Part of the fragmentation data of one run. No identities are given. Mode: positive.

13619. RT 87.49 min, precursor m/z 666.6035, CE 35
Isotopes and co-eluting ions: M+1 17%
mzs = { 301.1977,381.9980,533.3596,560.3159,571.1554,592.3440,606.3474,607.9119,609.7258,622.7877,635.6033,638.1151,648.3845,649.1629 };
intensities = { 14,15,12,11,11,14,21,24,15,11,11,11,100,28 };

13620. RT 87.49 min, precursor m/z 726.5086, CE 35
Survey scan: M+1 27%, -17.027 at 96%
mzs = { 308.2939,567.9637,582.4861,597.3962,608.1252,610.1094,620.9069,622.4053,647.2595,663.5186,691.0251,695.3035,697.6583,708.5024 };
intensities = { 17,16,23,73,28,10,9,11,12,9,9,21,15,100 };

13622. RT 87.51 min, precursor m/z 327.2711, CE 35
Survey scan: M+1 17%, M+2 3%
mzs = { 123.1162,137.0245,156.8767,174.8445,185.0676,213.0754,215.0513,251.0663,252.9328,255.1044,269.0529,283.0132,297.3423,311.1218 };
intensities = { 3,5,5,5,3,5,4,18,16,14,4,5,3,100 };

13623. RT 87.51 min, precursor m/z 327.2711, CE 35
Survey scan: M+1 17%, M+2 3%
mzs = { 111.0238,129.0414,131.0800,143.0745,144.1055,170.0959,213.2482,214.1334,228.2022,250.2366,282.3206,292.2483,310.1953,311.2101 };
intensities = { 2,3,4,2,2,2,2,2,4,7,5,2,100,5 };

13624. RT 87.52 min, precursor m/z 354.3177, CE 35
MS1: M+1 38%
mzs = { 111.0253,197.9025,222.1583,260.3268,284.1166,295.2216,296.2818,313.2143,326.3649,330.8629,331.6646,336.2389,337.2153,345.3958 };
intensities = { 1,1,1,1,1,5,2,100,3,37,1,79,4,1 };

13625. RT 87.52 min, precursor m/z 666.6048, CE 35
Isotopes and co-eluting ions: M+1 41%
mzs = { 353.4109,366.7914,413.4452,459.0668,464.3696,505.3417,562.9588,606.6436,613.4164,617.2473,624.9907,630.9496,648.2554,649.1701 };
intensities = { 14,16,15,15,14,14,14,15,20,14,17,15,100,18 };

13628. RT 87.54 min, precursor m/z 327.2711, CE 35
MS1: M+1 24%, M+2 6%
mzs = { 129.8946,143.1661,143.9933,155.0337,214.2326,228.1108,249.2343,250.2253,282.2643,292.1863,293.0233,297.2820,310.1567,311.1698 };
intensities = { 2,2,3,2,5,6,3,5,2,3,2,2,100,4 };

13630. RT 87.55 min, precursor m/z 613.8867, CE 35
mzs = { 211.2572,253.1480,341.1340,383.1369,385.2465,405.2274,434.2272,482.9979,497.1461,525.1454,539.4651,577.9236,595.3089,596.2347 };
intensities = { 47,44,43,63,49,44,55,42,52,52,40,39,100,60 };

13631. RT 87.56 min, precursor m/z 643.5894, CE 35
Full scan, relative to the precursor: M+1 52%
mzs = { 233.0799,307.1518,309.1891,365.1626,397.1442,439.3148,457.1603,484.9932,511.3820,523.3868,542.7382,553.8968,599.8391,625.3028 };
intensities = { 38,45,35,100,34,86,45,37,58,47,35,45,58,38 };

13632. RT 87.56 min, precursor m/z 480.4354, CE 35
mzs = { 219.2065,262.0276,270.8350,271.8783,308.2577,311.1957,366.2115,380.0698,420.3062,427.4775,440.3961,444.2484,462.3267,463.3429 };
intensities = { 12,12,13,9,11,16,15,14,21,9,9,20,100,47 };

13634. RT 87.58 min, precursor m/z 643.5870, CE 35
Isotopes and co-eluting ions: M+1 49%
mzs = { 254.9907,367.3249,409.3869,455.1661,495.1503,511.4221,527.3868,539.5224,569.3752,583.0051,585.4281,594.4469,609.4127,625.1750 };
intensities = { 39,24,45,41,23,23,26,40,45,43,43,25,21,100 };

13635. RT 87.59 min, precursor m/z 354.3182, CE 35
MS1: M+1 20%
mzs = { 110.9688,128.9012,165.1508,213.1428,266.2780,267.0731,284.2850,295.2719,313.2731,318.3939,319.3438,330.9626,336.2681,337.2283 };
intensities = { 1,3,2,1,1,1,1,6,100,2,1,30,80,4 };

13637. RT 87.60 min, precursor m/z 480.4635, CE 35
mzs = { 269.0591,362.3354,377.2049,392.2671,393.4081,404.7983,418.2301,421.3587,427.3932,431.3743,444.7252,445.4819,462.3549,463.3143 };
intensities = { 9,11,19,19,19,11,23,9,11,21,39,25,100,34 };

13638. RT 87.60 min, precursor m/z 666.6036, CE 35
mzs = { 311.3021,402.2985,450.2573,490.2872,491.1709,535.5817,536.2914,546.2485,597.3043,599.5075,607.4837,630.9614,635.2941,648.4711 };
intensities = { 17,12,12,13,16,11,15,25,19,12,14,16,19,100 };

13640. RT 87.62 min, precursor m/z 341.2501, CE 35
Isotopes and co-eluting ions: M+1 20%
mzs = { 108.9961,111.0868,137.0399,169.0415,175.0044,181.1423,247.1144,249.1623,255.2227,297.2537,301.1770,307.1776,325.2036,325.9969 };
intensities = { 1,3,1,1,3,2,3,3,4,2,1,6,100,1 };

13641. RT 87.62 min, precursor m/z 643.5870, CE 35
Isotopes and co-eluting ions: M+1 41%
mzs = { 255.2737,267.2015,322.3632,354.1011,355.2389,381.2728,437.4843,453.2738,527.5390,540.9603,575.6999,608.5447,613.4849,625.3903 };
intensities = { 34,33,24,19,20,21,23,25,40,23,26,38,36,100 };

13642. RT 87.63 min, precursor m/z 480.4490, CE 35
mzs = { 191.1378,301.0416,348.2610,380.3479,390.3916,391.2875,418.2190,420.2012,422.3993,434.1285,438.1984,444.1303,462.3564,463.3485 };
intensities = { 9,10,9,11,11,9,20,29,22,34,14,15,100,33 };

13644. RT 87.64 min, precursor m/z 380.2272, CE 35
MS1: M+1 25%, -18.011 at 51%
mzs = { 168.9214,182.8973,212.2213,225.0897,235.1417,240.2185,253.0021,263.2165,292.3212,296.0628,321.3397,348.0411,362.2583,363.1916 };
intensities = { 6,7,8,7,10,8,10,6,24,6,6,8,100,16 };

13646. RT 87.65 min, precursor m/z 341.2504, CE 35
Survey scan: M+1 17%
mzs = { 121.0797,135.0596,149.0832,157.1316,169.0188,183.0858,205.1475,209.1059,245.1073,247.1509,295.2860,299.3160,305.2089,323.2061 };
intensities = { 3,3,2,2,1,3,2,2,2,6,2,3,5,100 };

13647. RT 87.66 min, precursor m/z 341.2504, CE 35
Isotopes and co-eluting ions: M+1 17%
mzs = { 109.0254,111.1097,123.0669,137.1659,151.1714,175.0445,189.0956,255.1184,269.2501,283.1843,301.0513,307.2704,325.1478,326.0651 };
intensities = { 3,1,4,2,1,2,1,3,2,1,3,7,100,2 };

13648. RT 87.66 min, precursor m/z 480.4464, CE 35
mzs = { 226.1318,253.9448,291.2012,311.3048,361.0042,392.6547,409.0758,421.5060,422.6896,423.4508,434.3371,444.9059,462.2997,463.0860 };
intensities = { 7,7,12,9,16,23,7,25,15,6,7,12,100,41 };

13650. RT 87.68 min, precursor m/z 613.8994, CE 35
mzs = { 311.2230,352.9924,363.0992,383.2375,407.0911,411.2710,425.3073,452.9166,459.3851,483.4457,553.4251,581.5027,595.2545,596.3414 };
intensities = { 9,9,10,14,13,11,12,22,10,9,21,23,100,44 };

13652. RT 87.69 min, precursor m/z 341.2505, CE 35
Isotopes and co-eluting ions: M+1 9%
mzs = { 120.9890,135.0952,143.0298,149.0305,156.9186,173.0974,183.1330,187.1514,209.1581,247.2585,295.1835,299.2055,305.3768,323.3089 };
intensities = { 4,3,2,2,2,2,2,2,2,5,2,2,4,100 };

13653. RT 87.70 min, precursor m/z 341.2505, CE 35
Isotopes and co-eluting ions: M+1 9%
mzs = { 109.1464,123.0655,136.9629,159.0275,165.1532,175.1811,182.8345,247.2708,249.2737,255.1947,301.2290,307.3079,325.1577 };
intensities = { 2,3,2,1,1,2,1,3,1,2,6,7,100 };

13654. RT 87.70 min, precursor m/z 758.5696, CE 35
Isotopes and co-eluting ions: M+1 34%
mzs = { 299.0102,394.3320,423.2648,496.8501,502.9130,508.2775,544.9587,612.0907,646.7270,662.4630,673.3322,698.5748,705.5367,740.4597 };
intensities = { 17,20,24,31,39,25,22,17,17,22,32,30,23,100 };

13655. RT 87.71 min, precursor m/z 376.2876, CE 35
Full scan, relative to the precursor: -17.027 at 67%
mzs = { 166.9816,177.1606,199.0072,233.2484,267.2955,275.3366,277.1907,288.1119,326.6641,331.2825,342.3224,345.1810,357.7133,358.6660 };
intensities = { 18,16,11,10,16,11,16,11,13,16,10,38,42,100 };

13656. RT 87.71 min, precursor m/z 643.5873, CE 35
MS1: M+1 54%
mzs = { 301.1900,325.2884,396.4049,421.2880,423.3408,431.0848,455.0187,570.3356,572.5302,599.1952,607.6274,609.0501,626.9168,635.5604 };
intensities = { 15,18,25,21,20,19,16,37,40,20,17,100,89,46 };

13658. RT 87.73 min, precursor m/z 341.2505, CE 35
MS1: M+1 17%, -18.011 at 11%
mzs = { 121.0217,134.9598,143.0661,157.0561,172.9924,209.0295,245.1377,247.2685,253.1797,295.2218,299.2768,305.3490,313.3278,323.1976 };
intensities = { 3,3,2,2,2,3,2,6,3,2,3,4,2,100 };

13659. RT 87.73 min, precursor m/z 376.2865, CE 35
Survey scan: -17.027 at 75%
mzs = { 117.1570,179.1630,255.0738,274.8011,295.1542,298.8631,317.2807,318.0798,327.1343,330.1218,332.8533,341.1754,358.3031,359.2285 };
intensities = { 18,9,13,9,10,10,10,17,30,17,12,25,100,62 };

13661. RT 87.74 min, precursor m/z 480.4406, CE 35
mzs = { 150.8204,195.0225,263.9294,308.2247,309.1777,350.3102,352.4377,376.4510,424.5067,425.4196,445.3189,462.2583,463.1884,471.4014 };
intensities = { 14,16,17,18,24,22,14,20,14,13,14,100,71,13 };

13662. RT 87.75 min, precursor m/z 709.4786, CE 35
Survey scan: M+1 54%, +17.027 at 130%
mzs = { 255.2839,337.2158,349.3545,371.1293,417.1198,563.3771,579.6413,596.8323,597.5864,636.9980,649.3672,651.5787,691.1130,692.0504 };
intensities = { 3,3,3,4,3,4,3,12,100,3,4,3,5,4 };

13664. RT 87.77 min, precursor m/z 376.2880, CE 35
mzs = { 123.1529,133.8933,210.9042,262.2362,313.1213,314.3252,323.1668,325.3442,327.2442,330.0751,330.8634,340.3335,341.3691,359.3897 };
intensities = { 85,72,43,45,64,50,44,53,65,88,49,100,64,47 };

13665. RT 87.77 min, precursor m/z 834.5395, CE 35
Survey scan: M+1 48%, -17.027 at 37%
mzs = { 313.3143,356.8549,504.4911,539.3383,561.0926,573.4667,591.3422,691.6136,714.7209,745.4991,781.2819,794.2762,799.3979,817.1583 };
intensities = { 52,10,11,78,35,100,58,15,14,19,23,14,20,49 };

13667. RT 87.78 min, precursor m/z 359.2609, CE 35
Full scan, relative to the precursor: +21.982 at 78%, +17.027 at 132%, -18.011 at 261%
mzs = { 111.1370,135.0559,150.8138,161.9949,220.2403,233.2568,245.1995,251.2688,265.2562,270.9562,312.1431,315.3428,323.2697,341.2691 };
intensities = { 2,3,2,4,2,3,3,15,5,6,3,4,2,100 };

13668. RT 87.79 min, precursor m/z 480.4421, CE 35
mzs = { 206.9118,233.2427,352.8458,361.4323,391.7499,392.4055,415.1065,420.2603,423.1528,439.1928,443.9924,444.8835,462.3216,463.4087 };
intensities = { 14,14,13,13,17,18,15,28,28,17,14,19,100,63 };

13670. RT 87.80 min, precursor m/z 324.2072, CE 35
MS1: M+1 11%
mzs = { 212.1026,268.1709,306.1915 };
intensities = { 3,100,2 };

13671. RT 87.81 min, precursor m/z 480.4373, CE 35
mzs = { 324.3870,392.1891,393.0685,402.8311,404.1562,418.2395,420.4178,421.2839,433.7967,435.4138,443.9683,449.0344,462.2177,463.3049 };
intensities = { 12,51,19,12,13,40,13,20,12,13,12,12,100,84 };

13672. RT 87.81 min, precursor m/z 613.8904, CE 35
mzs = { 251.1185,267.0684,293.3224,311.2490,315.2625,351.3259,422.3945,423.4080,425.1624,483.2933,553.2914,554.5190,595.3341,596.6331 };
intensities = { 15,17,24,24,17,21,21,28,29,20,27,19,100,39 };

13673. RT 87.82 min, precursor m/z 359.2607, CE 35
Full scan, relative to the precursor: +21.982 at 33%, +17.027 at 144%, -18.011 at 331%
mzs = { 120.8507,137.1779,149.0018,210.9091,251.2913,265.1693,271.0286,296.3352,301.1354,313.3642,314.3806,323.1231,324.3605,341.2628 };
intensities = { 3,4,2,3,10,7,4,2,5,3,2,7,2,100 };

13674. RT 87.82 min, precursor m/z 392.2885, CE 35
mzs = { 148.9795,150.0628,169.0244,260.8271,313.2673,319.6549,341.0825,344.1934,346.3541,347.2389,356.7280,369.2655,374.3029,375.2725 };
intensities = { 100,25,11,8,9,16,10,9,9,8,13,10,60,19 };

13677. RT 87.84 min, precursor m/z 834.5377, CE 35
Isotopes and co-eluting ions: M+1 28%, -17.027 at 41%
mzs = { 313.3341,320.0976,331.1849,335.3409,539.1801,561.3558,573.5920,591.4302,739.8399,775.3705,799.3888,807.5516,816.8376,817.4377 };
intensities = { 23,10,9,38,40,18,54,68,8,14,76,12,21,100 };

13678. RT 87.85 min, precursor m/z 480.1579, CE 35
mzs = { 292.3489,298.1411,335.3566,363.2451,364.3240,367.2622,390.6743,420.4244,421.4716,434.3452,438.8008,448.2815,461.3794,462.4465 };
intensities = { 31,20,30,32,28,32,20,55,20,31,21,22,100,61 };

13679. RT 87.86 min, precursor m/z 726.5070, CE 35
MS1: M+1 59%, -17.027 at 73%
mzs = { 399.1426,408.4009,470.3721,544.5363,565.5500,567.6410,597.5020,630.4431,641.1276,666.4714,668.2187,695.2466,708.3020,709.3618 };
intensities = { 19,10,16,9,12,11,64,19,11,13,11,14,100,53 };

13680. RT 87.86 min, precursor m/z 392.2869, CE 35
mzs = { 115.1163,121.0188,148.9823,150.1132,167.0619,167.9128,280.2479,305.8672,333.7288,334.4076,343.2739,357.0956,374.0877,375.3600 };
intensities = { 6,7,100,38,30,6,12,7,6,11,9,24,28,11 };

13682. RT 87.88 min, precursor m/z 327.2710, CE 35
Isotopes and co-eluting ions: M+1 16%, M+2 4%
mzs = { 136.9341,174.9511,176.9303,181.0397,183.0737,197.1420,215.1874,229.0385,249.1796,250.9881,252.9344,255.1262,293.3205,311.2027 };
intensities = { 5,6,6,6,6,4,4,6,6,16,24,13,6,100 };

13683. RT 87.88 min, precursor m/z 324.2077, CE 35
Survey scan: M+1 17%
mzs = { 212.0326,268.1737,306.2691 };
intensities = { 3,100,2 };

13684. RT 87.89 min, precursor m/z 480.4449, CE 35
mzs = { 265.2659,277.9306,352.7363,354.0078,365.0782,376.4521,406.0142,422.3665,434.2558,437.3171,445.1600,449.7418,462.1362,463.2494 };
intensities = { 17,24,19,20,17,15,17,57,51,14,37,27,100,93 };

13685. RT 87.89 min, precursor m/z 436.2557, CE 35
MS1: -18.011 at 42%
mzs = { 207.1022,228.9863,302.3231,307.9148,348.2340,376.1843,378.0833,382.9508,389.1702,392.1084,398.3134,404.8868,418.2762,419.0862 };
intensities = { 22,20,16,24,46,17,37,16,20,23,24,20,100,85 };

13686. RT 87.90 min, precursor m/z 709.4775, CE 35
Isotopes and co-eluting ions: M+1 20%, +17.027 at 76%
mzs = { 369.1978,391.2399,405.1027,462.9280,477.3911,489.4360,541.6617,551.5186,597.5757,608.6494,621.3596,649.5152,690.9680,691.8061 };
intensities = { 5,5,4,7,4,3,3,4,100,3,4,6,5,9 };

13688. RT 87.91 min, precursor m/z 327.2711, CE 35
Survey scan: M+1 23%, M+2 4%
mzs = { 137.0183,170.8505,174.9058,183.1374,197.2475,214.9625,251.0060,252.9717,255.1900,269.2399,283.1515,288.0995,297.2760,311.1855 };
intensities = { 5,4,8,8,7,4,18,28,10,5,7,4,6,100 };

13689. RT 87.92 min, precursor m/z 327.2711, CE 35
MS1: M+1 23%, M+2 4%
mzs = { 127.0059,131.0667,158.1581,214.1598,228.2338,249.2176,250.1856,251.2058,282.3189,292.2831,297.0883,309.3160,310.2338,311.2497 };
intensities = { 2,2,2,4,5,2,6,2,6,5,4,6,100,5 };

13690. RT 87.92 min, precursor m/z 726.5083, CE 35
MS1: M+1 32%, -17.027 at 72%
mzs = { 294.2823,310.1573,392.8732,479.1855,520.3056,597.4311,638.5745,652.4300,666.7065,681.1776,695.4123,707.8268,708.6551,709.5231 };
intensities = { 8,13,12,17,15,100,21,16,16,12,8,28,42,9 };

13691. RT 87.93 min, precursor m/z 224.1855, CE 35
mzs = { 179.9689,182.8326,200.8156,207.1970,208.0438 };
intensities = { 2,100,5,27,2 };

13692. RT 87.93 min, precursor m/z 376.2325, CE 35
mzs = { 123.1541,194.8142,206.1177,221.0029,260.9174,263.9953,269.2114,309.0812,319.2170,320.1560,327.3475,341.2147,345.0748,358.4315 };
intensities = { 15,26,6,7,6,6,9,7,10,9,13,20,24,100 };

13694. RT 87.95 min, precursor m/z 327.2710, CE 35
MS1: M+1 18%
mzs = { 122.8924,137.0011,156.9904,174.8473,229.2275,251.0000,252.9580,255.1273,271.0524,283.2593,293.2918,297.2521,311.2146,319.8883 };
intensities = { 5,4,4,7,5,12,22,18,4,5,4,5,100,4 };

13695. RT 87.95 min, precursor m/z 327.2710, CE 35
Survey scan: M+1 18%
mzs = { 110.9853,128.9536,143.0880,144.0923,156.0244,184.0683,214.1294,228.0706,250.2512,282.1967,292.2276,297.0447,310.1923,311.1211 };
intensities = { 3,4,3,3,3,2,6,3,7,3,3,2,100,3 };

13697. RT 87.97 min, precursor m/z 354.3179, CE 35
mzs = { 129.0722,131.0929,295.3229,313.2312,318.2994,331.1156,336.3091 };
intensities = { 2,1,7,100,2,35,58 };

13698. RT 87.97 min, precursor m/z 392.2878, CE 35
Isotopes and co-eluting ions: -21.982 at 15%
mzs = { 148.9561,150.0611,166.9392,167.9063,263.1269,279.9520,292.1389,334.3241,348.2528,356.3692,373.3445,374.4232,375.2777,376.2175 };
intensities = { 82,30,30,20,17,34,20,16,15,27,13,100,21,16 };

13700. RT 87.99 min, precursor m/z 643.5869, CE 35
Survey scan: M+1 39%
mzs = { 265.1385,295.3126,324.9550,377.3270,381.1927,425.2806,467.2927,555.4839,579.8003,583.1058,599.3435,611.2929,624.8411,625.6995 };
intensities = { 32,44,45,31,28,30,27,42,36,34,53,30,76,100 };

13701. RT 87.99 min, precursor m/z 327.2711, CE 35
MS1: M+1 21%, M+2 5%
mzs = { 97.0491,130.0653,131.0421,155.0375,170.1894,212.8209,214.1136,228.1368,250.1998,282.2550,292.2700,296.9703,310.2214,311.2159 };
intensities = { 2,2,3,3,2,3,4,7,7,4,5,3,100,4 };

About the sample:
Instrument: LTQ-FT (Thermo Fisher Scientific)
This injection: blank injection
Data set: LC-MS analysis of parsley
